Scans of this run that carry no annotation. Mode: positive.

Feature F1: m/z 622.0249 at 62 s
289.9464:4 290.9322:3 331.9592:4 351.9677:3 393.9750:5 413.9770:4 415.9752:3 455.9849:5 475.9911:5 477.9882:7 540.0036:15 541.0096:3 558.0168:7 622.0305:100

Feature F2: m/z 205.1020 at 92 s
91.0634:7 115.0640:39 117.0683:20 118.0744:100 119.0775:8 130.0729:18 132.0887:25 142.0729:32 143.0807:58 144.0873:29 146.0684:54 147.0691:7 159.0992:9 170.0664:15

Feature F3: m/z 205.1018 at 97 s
115.0635:38 116.0680:6 117.0678:29 118.0746:100 119.0769:9 130.0722:16 132.0888:22 142.0737:29 143.0812:56 144.0877:38 146.0687:58 147.0714:7 159.1004:11 170.0656:14

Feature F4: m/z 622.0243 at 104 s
311.9528:2 331.9592:3 351.9645:2 393.9702:6 413.9731:3 415.9733:2 455.9915:3 457.9744:3 475.9888:4 477.9851:6 540.0064:17 541.0084:3 558.0157:6 622.0287:100

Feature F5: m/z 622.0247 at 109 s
289.9456:2 331.9596:2 333.9478:2 351.9643:2 393.9695:4 413.9785:3 415.9721:3 455.9866:5 475.9906:6 477.9880:6 540.0034:15 541.0065:2 558.0149:4 622.0297:100

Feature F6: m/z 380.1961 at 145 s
112.0961:5 120.0875:4 130.0583:8 183.1328:11 200.1571:9 213.0914:11 227.1171:12 255.1149:17 272.1399:100 273.1424:9 315.1827:41 316.1809:11 375.1826:19 376.1832:5

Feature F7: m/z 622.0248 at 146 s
269.9426:2 331.9548:2 351.9637:2 373.9680:2 393.9704:4 413.9782:2 415.9762:3 455.9910:3 475.9943:4 477.9892:7 540.0061:20 541.0132:3 558.0173:7 622.0294:100

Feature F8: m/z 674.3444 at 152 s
147.0845:7 233.1343:11 244.1354:100 245.1375:11 261.1304:7 268.1704:5 407.1943:5 504.2458:8

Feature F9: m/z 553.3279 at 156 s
147.0846:15 183.1563:11 211.1507:24 227.1081:5 244.1354:100 245.1375:12

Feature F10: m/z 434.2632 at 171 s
120.0897:19 129.1112:41 130.0594:28 141.1106:19 147.0853:23 216.1411:31 217.1409:26 244.1354:100 245.1355:33 247.1183:23 263.1437:18 297.1972:21 315.2046:25 369.2522:17

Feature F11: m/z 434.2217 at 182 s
110.0807:74 120.0905:23 129.1103:78 166.0697:18 176.1240:33 207.1562:19 221.1442:16 226.1234:32 235.1270:19 244.1310:16 251.1530:23 263.1438:100 289.1650:17 337.1546:20

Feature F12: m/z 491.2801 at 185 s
136.0848:25 229.1602:100 230.1634:17 235.1477:19 244.1340:5 245.1332:31 246.1349:5

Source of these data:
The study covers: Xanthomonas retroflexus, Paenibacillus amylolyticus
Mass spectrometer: microTOF LC
This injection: extract: pooled methanol, butanol and ethyl acetate; time: 48 h; medium: 50% tryptic soy agar
Data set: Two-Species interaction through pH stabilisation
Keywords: Metabolomics, Bacteria
